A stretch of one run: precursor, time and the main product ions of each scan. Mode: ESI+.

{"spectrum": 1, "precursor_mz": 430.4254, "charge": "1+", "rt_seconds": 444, "peak_list": [[52.343, 4.3], [62.841, 5.2], [72.081, 31.5], [134.298, 5.8], [185.154, 10.1], [430.427, 100.0]]}

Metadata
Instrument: Q Exactive
Run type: blank
Data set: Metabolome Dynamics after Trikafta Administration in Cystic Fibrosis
